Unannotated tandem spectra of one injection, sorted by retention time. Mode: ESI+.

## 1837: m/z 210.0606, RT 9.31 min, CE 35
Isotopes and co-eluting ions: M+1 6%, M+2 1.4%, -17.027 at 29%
192.894 (1.00)
174.970 (0.10)

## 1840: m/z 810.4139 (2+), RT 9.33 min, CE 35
736.622 (1.00)
679.846 (0.32)
680.559 (0.25)
1164.424 (0.17)
737.594 (0.17)
801.864 (0.16)
666.152 (0.15)
1165.490 (0.13)
722.628 (0.12)
787.847 (0.10)
1065.451 (0.09)
1221.598 (0.09)
788.576 (0.08)
793.700 (0.06)
1222.574 (0.05)
727.685 (0.05)
994.401 (0.04)
1066.497 (0.04)
1166.545 (0.04)

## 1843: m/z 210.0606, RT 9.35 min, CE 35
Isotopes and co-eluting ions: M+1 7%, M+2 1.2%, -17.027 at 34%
192.886 (1.00)
174.944 (0.10)

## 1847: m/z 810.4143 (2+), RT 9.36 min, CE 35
680.125 (1.00)
736.328 (0.89)
736.956 (0.88)
801.980 (0.72)
1164.443 (0.34)
722.593 (0.20)
1165.547 (0.16)
1065.456 (0.15)
1221.425 (0.15)
788.595 (0.14)
787.820 (0.12)
665.911 (0.11)
666.539 (0.11)
1222.441 (0.09)
1066.491 (0.09)
994.398 (0.09)
793.467 (0.07)
308.144 (0.05)
1166.573 (0.04)
727.858 (0.04)
456.168 (0.04)
792.742 (0.04)
555.269 (0.03)
671.691 (0.03)
794.284 (0.03)
1223.483 (0.03)

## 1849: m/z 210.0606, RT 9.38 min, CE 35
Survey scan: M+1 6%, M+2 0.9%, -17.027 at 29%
192.874 (1.00)
174.944 (0.10)

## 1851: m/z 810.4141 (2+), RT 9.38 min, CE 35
736.612 (1.00)
680.598 (0.34)
679.787 (0.29)
1164.463 (0.21)
737.589 (0.16)
722.675 (0.14)
801.743 (0.12)
1165.481 (0.12)
788.706 (0.10)
787.826 (0.09)
665.855 (0.09)
1221.483 (0.07)
1065.468 (0.07)
666.608 (0.07)
1222.508 (0.06)
1066.428 (0.05)
793.378 (0.05)
1166.463 (0.05)
994.386 (0.04)
727.996 (0.03)
794.107 (0.03)
802.518 (0.03)

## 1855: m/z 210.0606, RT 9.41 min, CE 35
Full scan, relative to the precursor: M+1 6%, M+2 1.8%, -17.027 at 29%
192.889 (1.00)
174.954 (0.11)

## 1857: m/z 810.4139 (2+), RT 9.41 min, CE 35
736.393 (1.00)
737.040 (0.88)
680.513 (0.46)
679.802 (0.44)
1164.385 (0.28)
1165.497 (0.18)
788.515 (0.17)
666.103 (0.17)
802.009 (0.17)
787.833 (0.12)
1065.452 (0.12)
722.353 (0.12)
1221.477 (0.12)
723.079 (0.11)
793.148 (0.10)
1222.497 (0.08)
801.406 (0.08)
994.427 (0.07)
1066.463 (0.06)
737.980 (0.06)
794.164 (0.06)
667.025 (0.06)
1166.513 (0.06)
727.526 (0.05)
308.239 (0.04)
681.596 (0.04)
456.184 (0.04)
995.451 (0.04)

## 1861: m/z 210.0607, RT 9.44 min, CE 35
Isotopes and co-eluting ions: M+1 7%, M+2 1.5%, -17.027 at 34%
192.919 (1.00)
174.964 (0.11)

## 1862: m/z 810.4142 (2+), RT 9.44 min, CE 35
736.361 (1.00)
737.053 (0.94)
680.070 (0.84)
1164.399 (0.31)
788.106 (0.26)
801.851 (0.24)
722.633 (0.23)
666.081 (0.23)
1165.489 (0.20)
681.035 (0.18)
1221.496 (0.12)
1065.402 (0.12)
793.192 (0.11)
1222.474 (0.09)
994.380 (0.08)
1066.396 (0.08)
1166.485 (0.07)
737.952 (0.06)
789.117 (0.06)
794.062 (0.06)
727.737 (0.06)
667.102 (0.05)
728.543 (0.05)
723.548 (0.05)
308.231 (0.04)
456.292 (0.04)
439.188 (0.03)
538.335 (0.03)

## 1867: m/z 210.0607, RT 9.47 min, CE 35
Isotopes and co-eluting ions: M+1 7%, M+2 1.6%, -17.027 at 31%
192.874 (1.00)
175.046 (0.11)
191.160 (0.03)

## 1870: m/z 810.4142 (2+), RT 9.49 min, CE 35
736.780 (1.00)
680.344 (0.54)
802.299 (0.50)
737.532 (0.22)
1165.474 (0.18)
1164.441 (0.17)
666.221 (0.15)
788.330 (0.13)
723.131 (0.12)
1222.463 (0.08)
1066.487 (0.06)
1065.474 (0.06)
793.780 (0.06)
722.500 (0.06)
1166.536 (0.06)
1221.441 (0.05)
801.521 (0.05)
679.634 (0.04)
789.099 (0.04)
681.484 (0.04)

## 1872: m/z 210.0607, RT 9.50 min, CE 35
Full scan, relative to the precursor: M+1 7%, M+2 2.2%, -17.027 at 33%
192.838 (1.00)
174.929 (0.10)
191.153 (0.03)

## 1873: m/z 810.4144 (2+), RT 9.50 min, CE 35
736.346 (1.00)
680.056 (0.80)
736.957 (0.63)
1164.483 (0.32)
737.557 (0.27)
801.851 (0.25)
722.577 (0.23)
666.055 (0.21)
681.001 (0.16)
1165.541 (0.15)
787.878 (0.14)
1221.530 (0.12)
1065.385 (0.12)
788.494 (0.12)
667.011 (0.08)
1222.516 (0.08)
1066.426 (0.07)
727.701 (0.07)
1166.480 (0.06)
723.645 (0.06)
994.371 (0.06)
794.181 (0.06)
793.393 (0.05)
789.169 (0.05)
792.776 (0.05)
308.221 (0.04)
728.694 (0.04)
995.415 (0.03)

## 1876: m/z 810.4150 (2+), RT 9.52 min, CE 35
736.704 (1.00)
680.150 (0.56)
802.469 (0.42)
737.477 (0.29)
801.780 (0.22)
1165.480 (0.22)
666.124 (0.16)
1164.397 (0.16)
788.278 (0.16)
681.012 (0.15)
722.762 (0.14)
1222.492 (0.09)
1066.436 (0.08)
1065.466 (0.08)
789.025 (0.07)
1221.506 (0.06)
1166.513 (0.06)
793.637 (0.05)
1223.428 (0.05)
667.107 (0.04)
723.550 (0.04)
728.379 (0.04)
994.363 (0.04)
995.380 (0.04)

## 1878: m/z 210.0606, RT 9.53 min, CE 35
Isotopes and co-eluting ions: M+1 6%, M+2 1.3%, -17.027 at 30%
192.872 (1.00)
174.986 (0.11)
191.125 (0.04)

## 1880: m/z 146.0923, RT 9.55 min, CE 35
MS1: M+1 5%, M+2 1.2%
126.987 (1.00)
128.029 (0.46)
129.007 (0.36)
99.039 (0.34)
87.037 (0.24)
104.021 (0.17)
86.039 (0.14)
130.114 (0.10)
74.992 (0.08)
100.035 (0.07)
118.028 (0.06)
85.040 (0.04)
111.115 (0.04)

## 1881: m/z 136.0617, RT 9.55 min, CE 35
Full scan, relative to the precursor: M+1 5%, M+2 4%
119.005 (1.00)
117.991 (0.73)
108.091 (0.56)
94.080 (0.47)
107.136 (0.23)
91.070 (0.13)
122.938 (0.13)

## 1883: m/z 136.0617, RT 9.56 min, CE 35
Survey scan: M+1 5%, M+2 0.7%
106.956 (1.00)
117.033 (0.17)
71.068 (0.09)
119.132 (0.05)
109.080 (0.05)
93.034 (0.05)
122.914 (0.04)
116.076 (0.03)

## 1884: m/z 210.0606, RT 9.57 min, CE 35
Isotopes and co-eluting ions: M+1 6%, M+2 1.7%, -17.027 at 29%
192.904 (1.00)
174.904 (0.11)
191.080 (0.05)

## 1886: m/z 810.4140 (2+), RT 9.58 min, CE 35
736.551 (1.00)
680.086 (0.54)
737.507 (0.23)
1164.443 (0.17)
666.106 (0.15)
801.729 (0.14)
722.645 (0.12)
1165.539 (0.12)
681.122 (0.10)
788.580 (0.10)
787.718 (0.10)
1065.370 (0.08)
793.224 (0.07)
1221.455 (0.07)
1222.503 (0.06)
994.434 (0.06)
1066.453 (0.05)
727.760 (0.04)
794.078 (0.03)
723.545 (0.03)
1166.540 (0.03)
995.515 (0.03)

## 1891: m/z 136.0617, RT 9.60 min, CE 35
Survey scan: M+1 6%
119.109 (1.00)
80.971 (0.40)
118.065 (0.29)

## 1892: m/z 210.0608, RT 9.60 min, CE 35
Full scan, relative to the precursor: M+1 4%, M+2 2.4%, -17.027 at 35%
192.901 (1.00)
174.953 (0.11)
191.145 (0.04)

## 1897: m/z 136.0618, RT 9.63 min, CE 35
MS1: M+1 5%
117.978 (1.00)
94.057 (0.39)
91.093 (0.34)
72.062 (0.28)
112.053 (0.19)
116.862 (0.11)

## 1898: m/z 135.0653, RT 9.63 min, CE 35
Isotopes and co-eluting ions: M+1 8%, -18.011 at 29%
116.965 (1.00)
71.013 (0.76)
116.108 (0.19)
127.113 (0.07)
87.051 (0.06)
85.048 (0.04)

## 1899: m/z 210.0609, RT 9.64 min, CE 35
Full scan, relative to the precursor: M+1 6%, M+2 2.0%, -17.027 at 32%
192.962 (1.00)
175.032 (0.09)

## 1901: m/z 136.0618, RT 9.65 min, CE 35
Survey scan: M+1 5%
116.982 (1.00)
107.099 (0.35)
89.053 (0.31)
119.066 (0.12)
93.120 (0.04)

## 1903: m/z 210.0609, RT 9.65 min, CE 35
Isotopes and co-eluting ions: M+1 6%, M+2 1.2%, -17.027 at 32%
192.887 (1.00)
174.979 (0.10)

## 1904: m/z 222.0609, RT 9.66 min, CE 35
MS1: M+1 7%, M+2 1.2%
186.824 (1.00)
204.174 (0.27)
186.177 (0.14)
204.975 (0.13)
169.051 (0.12)
113.036 (0.10)
187.847 (0.06)
152.128 (0.04)

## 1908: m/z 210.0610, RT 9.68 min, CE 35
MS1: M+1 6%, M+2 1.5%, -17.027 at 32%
192.883 (1.00)
174.962 (0.12)

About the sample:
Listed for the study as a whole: Jatropha curcas, blank sample
Acquired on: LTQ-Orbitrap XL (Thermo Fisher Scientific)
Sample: organism: Jatropha curcas; dev stage: stage 1 (female flower-buds); isolate: KDRI2022_SE15_JC0001; tissue: fruit
Dataset: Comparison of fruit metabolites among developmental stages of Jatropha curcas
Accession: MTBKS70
